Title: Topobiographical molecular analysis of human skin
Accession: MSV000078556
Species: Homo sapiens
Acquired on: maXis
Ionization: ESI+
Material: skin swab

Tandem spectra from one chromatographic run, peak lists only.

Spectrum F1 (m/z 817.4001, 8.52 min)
{"moz": [817.398,177.089,599.278,105.030,201.110,255.154,441.208,655.605,273.170,401.213,402.213,577.284,378.187,129.054,423.198,799.436,178.095,442.211,495.258,202.112,111.041,345.120], "abundance": [100,13,6,6,6,5,4,3,3,3,3,2,2,2,2,2,2,2,2,2,2,2]}

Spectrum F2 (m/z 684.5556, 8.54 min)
{"moz": [684.558,667.532,681.561,668.540,253.137,227.127,617.291,177.087,356.284,651.486,267.167,351.254,385.358,403.239,245.136,338.102,383.242,123.045,193.016,423.364,117.095,191.172], "abundance": [100,28,16,14,12,8,8,7,7,7,7,7,6,6,5,5,5,5,5,5,5,5]}

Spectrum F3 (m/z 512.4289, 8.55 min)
{"moz": [177.090,105.031,211.132,377.194,151.073,239.162,121.101,221.151,155.104,145.095,181.124,123.047,280.269,167.101,133.100,223.172,176.107,364.195,401.217,163.110,228.128,329.165], "abundance": [100,39,28,19,12,12,11,9,9,7,7,7,6,5,5,5,5,5,5,5,5,5]}

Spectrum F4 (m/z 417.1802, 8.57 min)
{"moz": [417.186,401.217,402.220,105.038,414.270,107.088,111.042,415.274,279.102,415.435,177.089,310.885,173.135,275.170,415.027,159.114,251.041,381.329,396.332,101.054,384.324,211.144], "abundance": [100,34,6,2,2,2,2,2,2,2,1,1,1,1,1,1,1,1,1,1,1,1]}

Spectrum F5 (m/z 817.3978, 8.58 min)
{"moz": [817.398,177.089,105.033,599.283,654.592,273.170,111.043,201.110,441.213,545.243,695.356,495.247,402.215,655.588,578.307,802.438,814.438,263.242,546.237,202.111,274.166,399.173], "abundance": [100,9,8,6,5,4,4,4,4,3,3,3,3,3,3,3,3,3,2,2,2,2]}

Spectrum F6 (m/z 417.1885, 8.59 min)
{"moz": [417.187,401.215,402.220,383.334,105.033,201.112,401.334,415.343,106.035,358.202,390.138,105.065,111.041,177.088,247.263,402.335,156.089,235.154,414.433,101.061,311.246,95.082], "abundance": [100,51,7,3,3,2,2,2,2,2,2,2,2,2,2,2,2,2,2,1,1,1]}

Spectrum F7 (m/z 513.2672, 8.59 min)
{"moz": [177.090,513.266,105.032,377.195,123.042,178.096,378.199,421.374], "abundance": [100,24,17,16,6,4,3,2]}

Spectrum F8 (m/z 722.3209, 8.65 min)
{"moz": [177.146,105.065,123.083,283.351,399.299,255.240,381.229,719.701,178.151,378.344,378.303,345.243,720.696,718.601,330.356,365.251,720.605,101.094,599.470,719.787,137.140,119.122], "abundance": [100,94,47,30,21,18,17,16,16,16,15,15,15,14,13,13,13,12,12,12,12,11]}

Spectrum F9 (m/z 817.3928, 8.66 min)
{"moz": [177.146,105.065,201.174,111.079,545.402,123.082,273.258,599.471,107.078,441.340,377.313,577.484,578.487,442.346,495.407,401.352,801.678,129.091,796.676,813.698,365.258,274.257], "abundance": [100,60,53,48,40,37,36,33,31,30,28,27,27,27,26,25,24,23,23,23,22,22]}

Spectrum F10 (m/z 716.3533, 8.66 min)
{"moz": [177.146,377.314,105.065,713.596,577.482,378.315,178.149,505.400,714.601,696.760,111.078,578.488,534.654,535.658,123.083,697.767,379.322,699.549,129.093,506.408,523.422,714.752], "abundance": [100,64,33,29,27,17,12,12,11,10,10,7,7,6,6,6,6,5,5,4,4,4]}

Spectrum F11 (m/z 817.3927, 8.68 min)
{"moz": [177.144,201.176,441.352,545.412,577.480,273.253,745.572,377.309,599.463,813.692,129.093,814.707,495.409,178.152,202.177,111.078,105.065,359.231,496.424,106.067,399.304,546.411], "abundance": [100,84,52,42,40,34,34,31,29,27,26,26,25,24,23,22,21,21,21,21,19,19]}

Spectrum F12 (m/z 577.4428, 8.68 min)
{"moz": [569.115,569.616,570.630,328.373,227.272,240.769,559.562,173.206,560.679,252.269,571.594,272.286,275.284,365.252,572.592,575.634,231.258,341.380,174.215,270.805,347.377,400.411], "abundance": [100,40,29,29,27,27,26,25,24,23,23,21,21,20,18,18,18,16,14,14,14,14]}

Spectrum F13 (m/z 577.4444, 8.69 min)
{"moz": [577.445,568.931,569.438,571.405,569.935,571.918,227.198,115.108,570.440,231.185,173.153,298.732,269.718,575.414,289.242,574.437,539.448,174.158,560.496,133.103,117.092,129.058], "abundance": [100,39,33,23,15,14,14,13,10,9,9,8,8,7,7,7,6,6,5,5,5,5]}

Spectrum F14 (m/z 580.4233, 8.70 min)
{"moz": [580.424,577.950,577.446,578.446,569.434,571.408,571.911,173.154,117.091,568.934,243.177,570.450,233.173,569.937,241.195,291.209,578.226,231.195,115.107,270.221,328.263,563.390], "abundance": [100,70,55,42,30,20,19,16,15,13,13,12,12,11,10,10,10,9,8,8,8,7]}

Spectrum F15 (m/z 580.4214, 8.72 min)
{"moz": [578.131,578.632,577.630,173.206,569.614,571.596,572.088,570.115,141.153,569.110,270.305,521.380,240.773,301.313,293.295,347.388,563.600,272.282,269.803,298.826,426.449,573.110], "abundance": [100,78,69,40,29,28,28,26,25,23,20,19,18,17,14,14,14,13,13,13,13,13]}

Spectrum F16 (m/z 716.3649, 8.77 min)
{"moz": [177.202,377.433,105.098,713.821,577.663,714.829,178.206,378.438,111.114,699.780,578.672,523.581,505.564,123.120,495.567,379.438,700.796,506.561,201.236,183.218,227.267,255.319], "abundance": [100,63,37,23,19,15,14,14,11,7,6,5,5,5,4,4,4,3,3,3,3,3]}

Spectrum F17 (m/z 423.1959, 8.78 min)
{"moz": [421.479,119.161,187.228,177.211,402.454,252.207,421.686,91.110,113.122,239.288,281.228,373.310,157.198,273.338,365.379,404.471,255.270], "abundance": [100,80,59,53,53,49,49,45,43,43,43,43,41,41,41,41,39]}

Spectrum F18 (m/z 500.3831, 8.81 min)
{"moz": [175.124,177.203,315.369,105.099,377.430,176.133,178.205,193.148,141.176,124.127,135.164,121.139,123.118,157.103,365.003,106.102,269.221,365.360,481.651,497.762,250.866,455.742], "abundance": [100,96,37,30,30,18,18,7,6,5,5,5,5,5,5,5,5,5,5,5,4,4]}

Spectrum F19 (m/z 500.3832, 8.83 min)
{"moz": [175.125,177.202,105.099,315.369,377.434,178.207,316.375,176.129,129.093,105.127,106.100,177.128,193.148,236.280,157.105,141.141,143.071,314.808,378.436,251.210,356.421,418.450], "abundance": [100,71,28,28,20,18,9,7,5,4,4,4,4,4,4,3,3,3,3,3,3,3]}

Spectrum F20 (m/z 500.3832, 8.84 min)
{"moz": [175.126,177.202,315.370,105.098,316.374,176.130,178.206,377.433,193.147,378.439,177.132,157.100,317.380,379.443,111.918,211.264,303.299], "abundance": [100,65,31,14,9,8,6,6,4,4,4,3,3,2,2,2,2]}

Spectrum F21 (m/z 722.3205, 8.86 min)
{"moz": [105.098,177.202,495.522,496.529,473.426,129.135,178.206,600.689,378.436,474.437,267.325,345.346,133.168,377.426,123.121,599.674,522.734,119.159,545.574,365.366,718.813,117.140], "abundance": [100,99,43,32,32,30,28,26,24,23,22,22,21,20,20,18,17,16,16,15,13,13]}

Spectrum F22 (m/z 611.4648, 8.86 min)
{"moz": [423.496,177.146,401.343,424.497,273.254,377.313,105.066,178.150,577.481,473.424,378.317,402.350,111.078,201.175,295.316,123.082,595.501,285.312,214.223,425.511,121.137,505.404], "abundance": [100,78,47,33,33,29,22,17,16,15,13,13,12,11,10,9,8,7,7,7,7,6]}

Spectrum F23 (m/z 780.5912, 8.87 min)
{"moz": [365.250,173.206,115.148,283.350,366.252,778.911,117.127,175.188,777.832,337.207,231.260,325.304,773.318,233.246,776.827,290.334,778.857,115.112,743.880,772.314,477.518,763.810], "abundance": [100,38,25,24,21,15,15,15,14,12,11,11,10,9,9,9,9,8,8,8,8,8]}

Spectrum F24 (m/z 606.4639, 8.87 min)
{"moz": [423.488,521.378,173.210,598.145,598.645,522.386,241.277,115.145,330.349,525.636,127.125,495.443,559.735,215.116,339.364,141.153,231.268,327.348,591.703,603.653,117.127,175.184], "abundance": [100,76,61,54,54,39,37,35,35,33,28,28,28,27,27,26,26,26,25,25,24,24]}

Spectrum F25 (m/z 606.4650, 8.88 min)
{"moz": [598.645,173.207,598.143,600.617,423.494,521.379,604.656,599.151,495.451,602.115,272.278,117.127,328.362,530.581,233.244,115.148,529.554,177.142,327.867,474.477,231.262,298.849], "abundance": [100,71,71,63,57,43,39,38,31,28,27,26,26,26,25,24,24,23,22,22,20,20]}

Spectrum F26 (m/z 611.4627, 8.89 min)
{"moz": [177.146,377.313,401.344,423.496,273.253,105.066,595.499,577.479,473.423,608.612,243.249,201.173,178.148,596.496,402.344,424.497,378.313,215.210,111.077,505.398,173.207,609.635], "abundance": [100,43,38,34,27,23,19,19,19,15,15,14,11,11,11,10,9,8,8,8,8,8]}

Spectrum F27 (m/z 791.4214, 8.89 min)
{"moz": [337.211,338.214,339.219,309.379,177.146,273.260,788.822,789.825,721.541,284.945,95.116,577.484,609.758,149.137,365.243,519.497,141.155,153.141,227.246,555.561,399.349,111.082], "abundance": [100,27,9,7,6,6,6,5,5,5,4,4,4,4,4,4,4,4,4,4,4,3]}

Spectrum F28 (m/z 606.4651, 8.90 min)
{"moz": [598.840,598.331,599.335,601.318,269.891,603.850,521.545,604.844,599.838,358.008,524.777,522.544,495.601,600.810,240.853,298.925,529.738,586.798], "abundance": [100,91,39,27,24,24,24,24,19,18,18,18,17,16,14,14,13,12]}

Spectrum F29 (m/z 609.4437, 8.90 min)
{"moz": [177.201,607.802,607.354,377.434,595.689,606.850,607.850,273.342,598.838,201.237,401.469,577.659,178.206,598.334,600.805,129.135,183.213,577.846,402.475,473.576,378.431,298.930], "abundance": [100,84,72,62,52,51,47,44,43,32,28,25,25,23,18,17,14,14,12,11,11,10]}

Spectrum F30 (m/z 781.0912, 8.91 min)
{"moz": [781.086,365.365,366.370,779.090,772.569,779.177,779.142,775.056,337.320,372.277,267.328,330.125,510.201,488.665], "abundance": [100,55,10,10,8,7,7,6,5,5,4,4,4,4]}

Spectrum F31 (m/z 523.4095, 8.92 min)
{"moz": [521.545,243.250,105.099], "abundance": [100,6,3]}

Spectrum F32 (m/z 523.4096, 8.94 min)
{"moz": [521.545,243.252,105.100], "abundance": [100,6,3]}

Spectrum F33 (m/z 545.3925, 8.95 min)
{"moz": [185.231,186.231,265.252,543.741,507.735,508.747,405.480,147.075,266.260,540.188,219.276,326.384,377.437,177.207,145.191,106.131,543.552,543.617], "abundance": [100,93,91,87,61,61,54,46,46,45,39,39,39,37,36,34,30,29]}

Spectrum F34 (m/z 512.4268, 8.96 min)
{"moz": [177.202,211.265,377.436,105.099,193.244,212.269,499.549,175.224,129.136,402.477,175.124,178.208,99.105,337.355,273.325], "abundance": [100,49,20,15,9,4,4,3,3,3,3,3,2,2,2]}

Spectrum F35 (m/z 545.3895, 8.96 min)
{"moz": [185.231,507.710,329.258,105.099,385.374,247.238,265.251,266.257,501.176,105.133,113.118,177.196,511.752,543.736], "abundance": [100,97,70,67,64,61,61,61,61,58,58,58,58,58]}

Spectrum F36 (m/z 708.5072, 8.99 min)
{"moz": [365.366,383.381,663.873,440.491,366.369,439.484,673.801,664.881,496.583,378.432,327.276,473.574,273.339,129.135,251.202,111.112,601.696,384.385,495.583,665.885,365.417,494.984], "abundance": [100,25,25,25,21,21,17,14,8,8,8,7,7,7,7,6,6,6,6,6,6,6]}

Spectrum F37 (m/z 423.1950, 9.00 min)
{"moz": [421.476,177.201,195.247,365.368,150.120,105.099,337.312,287.269,403.471,117.140,105.137,208.165,203.247,167.138,178.204,351.434,420.452,338.319], "abundance": [100,91,77,68,60,55,55,49,47,45,43,43,40,38,36,36,36,32]}

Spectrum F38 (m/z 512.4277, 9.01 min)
{"moz": [177.201,377.431,105.098,211.266,175.125,123.121,193.243,510.715,129.133,113.133,499.552,101.127,209.252,329.391,105.135,131.173,176.992,178.209,181.235,403.466,467.367,475.568], "abundance": [100,40,38,22,13,9,7,6,4,4,4,3,3,3,3,3,3,3,3,3,3,3]}

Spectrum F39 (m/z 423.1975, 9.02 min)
{"moz": [421.472,150.119,149.112,251.206,403.468,177.202,337.321,223.279,219.182,151.129,173.200,281.197,248.227,251.166,215.155,195.245,281.230], "abundance": [100,90,88,68,68,62,62,60,54,52,46,44,42,42,40,38,38]}

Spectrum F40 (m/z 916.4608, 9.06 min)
{"moz": [177.202,377.433,105.099,178.206,914.064,545.582,790.487,111.112,599.662,577.667,201.237,255.318,777.899,578.663,678.405,183.216,914.259,129.135,378.438,123.121,322.133,745.815], "abundance": [100,44,38,25,23,21,16,16,15,15,12,10,9,9,8,8,7,7,7,7,7,7]}

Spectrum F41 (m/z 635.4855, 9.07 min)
{"moz": [633.671,627.372,627.873,633.882,632.989,417.449,628.376,630.848,337.315,269.890,621.857,601.861,633.981,183.225,630.403,338.311,254.242,272.868,146.182], "abundance": [100,45,41,32,30,25,23,23,22,20,18,18,16,16,15,15,14,14,14]}

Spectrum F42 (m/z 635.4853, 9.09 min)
{"moz": [627.362,633.672,627.874,633.876,628.374,632.820,633.934,177.203,219.202,632.885,273.266,632.968,613.830,619.564], "abundance": [100,89,77,57,40,35,33,30,25,24,23,23,22,22]}

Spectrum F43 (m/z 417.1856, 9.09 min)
{"moz": [401.471,402.474,149.116,177.202,201.236,111.114,105.098,101.123,129.136,403.470,202.239,102.129,191.027,121.102,153.148,378.431,342.135,396.661,106.100,178.206,375.862], "abundance": [100,41,22,13,12,10,6,6,5,3,3,3,3,3,3,2,2,2,2,2,2]}

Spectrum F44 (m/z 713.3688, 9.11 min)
{"moz": [177.202,377.434,105.099,111.113,178.206,577.661,378.436,129.136,700.782,441.489,123.122,505.564,699.776,578.670,323.345,106.103,523.589,201.239,395.455,295.331,273.340,401.473], "abundance": [100,62,22,14,13,12,11,6,6,6,6,6,5,5,5,4,4,4,4,3,3,3]}

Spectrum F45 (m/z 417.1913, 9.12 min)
{"moz": [401.470,402.473,149.116,111.112,121.105,129.133,101.122,150.120,403.469,177.199,202.246,241.252,146.127,201.235,183.214,153.143,221.280,163.184,379.435,402.299,105.098,112.120], "abundance": [100,37,32,11,7,5,5,4,4,4,4,4,3,3,3,3,3,3,3,3,2,2]}

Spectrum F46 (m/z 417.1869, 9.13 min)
{"moz": [401.469,149.116,402.472,111.113,101.124,177.201,201.237,403.474,150.115,105.097,179.210,178.208,99.111,121.099,145.105,163.115,352.434,165.197,167.145,275.331,414.466,125.140], "abundance": [100,20,16,8,6,6,5,5,4,4,4,3,3,3,3,3,2,2,2,2,2,2]}

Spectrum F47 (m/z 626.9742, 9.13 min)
{"moz": [623.701,624.703,608.944,623.844,269.884,624.923,345.422,624.954,624.842,441.655,514.189,610.951,590.938,105.101,300.245,301.912,584.266,247.241,283.345,286.346,621.362], "abundance": [100,83,18,18,13,12,10,10,10,8,8,8,7,7,7,7,7,7,7,7,7]}

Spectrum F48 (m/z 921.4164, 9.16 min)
{"moz": [177.202,105.099,545.581,790.489,799.896,678.398,566.320,178.207,599.663,322.128,919.062,546.581,201.238,745.806,123.121,248.092,378.435,342.147,800.915,111.113,399.436,379.442], "abundance": [100,65,45,42,32,31,29,28,25,24,21,19,18,17,17,15,15,14,14,14,13,13]}

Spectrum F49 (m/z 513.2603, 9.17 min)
{"moz": [177.203,105.099,377.432,178.206,175.124,123.120,378.439,499.553], "abundance": [100,18,18,6,5,3,3,2]}

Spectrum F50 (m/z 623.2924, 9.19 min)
{"moz": [621.707,481.466,399.429,620.696,620.848,311.335,417.450,445.503,619.697,495.586,621.526,177.228,619.904,378.438,618.530,183.219,112.116,612.427,617.848,619.847,620.186,131.164], "abundance": [100,36,34,26,15,14,12,11,11,10,10,10,10,9,9,9,9,8,8,8,8,8]}

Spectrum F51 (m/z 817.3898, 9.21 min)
{"moz": [177.201,365.366,111.114,201.240,545.576,441.488,495.571,577.671,105.098,178.205,813.965,815.119,129.136,255.320,814.964,695.805,578.661,673.825,377.431,600.667,401.476,617.700], "abundance": [100,97,47,47,42,37,36,34,31,30,30,26,26,25,23,20,20,19,17,17,16,16]}

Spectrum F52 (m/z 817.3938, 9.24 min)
{"moz": [177.203,545.580,105.099,365.367,111.112,201.240,366.367,599.658,695.799,546.587,709.855,495.565,441.493,423.462,442.493,577.660,183.213,178.205,417.453,800.062,129.131,815.084], "abundance": [100,43,42,41,41,36,26,26,25,24,24,21,20,20,20,19,18,18,18,18,17,16]}

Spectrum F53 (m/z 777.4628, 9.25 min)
{"moz": [175.127,775.043,399.431,105.100,193.140,400.440,363.819,417.443,157.203,298.937,775.566,131.169,337.117,497.469,521.616,315.352,694.838,774.968,338.320,219.273,276.332,311.335], "abundance": [100,100,76,71,70,61,52,48,47,44,44,41,39,39,38,36,35,35,33,32,32,32]}

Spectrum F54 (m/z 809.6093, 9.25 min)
{"moz": [377.433,401.469,177.200,417.449,273.343,201.238,577.662,418.456,473.573,721.769,178.205,723.771,378.431,115.148,602.704,601.702,365.360,474.564,809.605,807.929,806.071,808.033], "abundance": [100,96,88,68,58,49,36,28,26,18,16,15,14,13,13,12,12,12,11,11,11,11]}

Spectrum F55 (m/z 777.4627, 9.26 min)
{"moz": [177.202,399.427,775.056,105.099,497.471,516.591,255.320,270.885,211.232,417.448,341.146,97.123,298.931,193.142,241.280,563.740,652.235,313.357,359.228,418.463,107.119,281.224], "abundance": [100,72,67,40,40,40,39,34,33,32,29,28,28,26,26,26,26,25,25,25,24,24]}

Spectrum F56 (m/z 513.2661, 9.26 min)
{"moz": [177.202,105.099,377.433,123.120,178.204,378.434,499.545], "abundance": [100,21,20,6,5,4,2]}

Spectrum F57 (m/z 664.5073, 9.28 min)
{"moz": [662.935,365.370,656.916,656.414,662.993,662.874,269.900,240.854,327.960,495.577,661.892,337.312,151.168,424.099,648.968,396.060,407.461,662.398,263.302], "abundance": [100,97,75,68,67,63,53,51,51,49,49,47,46,46,46,44,42,42,40]}

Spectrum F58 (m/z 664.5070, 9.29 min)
{"moz": [656.412,365.362,656.913,661.896,657.418,658.889,269.890,240.854,662.997,327.963,298.933,662.958,601.809,521.535,662.880], "abundance": [100,37,34,29,26,26,21,17,17,17,15,15,13,12,12]}

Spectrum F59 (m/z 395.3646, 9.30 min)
{"moz": [177.202,105.097,201.237,178.205,195.243,273.343,105.138,115.128,116.124,151.195,97.127,127.137,143.092,149.191,101.123,117.143,393.420,223.282,357.436,377.421,94.130,129.139], "abundance": [100,45,26,18,15,15,10,9,8,8,8,8,8,8,7,7,7,7,7,7,7,7]}

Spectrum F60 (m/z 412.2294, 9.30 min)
{"moz": [177.202,105.098,273.341,178.206,201.238,377.435,273.198,123.122,195.223,111.114,395.447,202.241,263.731,106.105,179.220,119.157,129.134,251.207], "abundance": [100,18,14,11,10,10,8,8,5,4,4,3,3,2,2,2,2,2]}

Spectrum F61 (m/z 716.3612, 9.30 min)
{"moz": [177.202,377.433,105.099,713.820,577.661,178.206,378.439,714.829,111.113,505.565,123.120,578.673,699.777,379.441,106.102,523.588,506.552,700.784,112.115,137.183,599.657,713.988], "abundance": [100,59,44,29,18,17,16,14,9,8,7,5,5,5,3,3,3,3,3,2,2,2]}

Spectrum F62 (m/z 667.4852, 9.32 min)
{"moz": [664.929,665.433,665.935,656.411,659.391,657.899,658.891,656.909,299.928,240.848,659.892,269.888,618.411], "abundance": [100,69,45,15,7,6,6,6,5,5,4,4,4]}

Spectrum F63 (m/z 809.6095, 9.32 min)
{"moz": [377.432,177.202,273.341,201.237,417.451,401.468,577.667,601.705,722.783,473.570,418.453,255.317,378.430,808.104,402.470,721.770,798.075,806.830,807.802,483.678,602.711,337.319], "abundance": [100,89,82,62,55,50,37,25,22,21,16,15,14,12,12,10,10,9,9,9,9,9]}
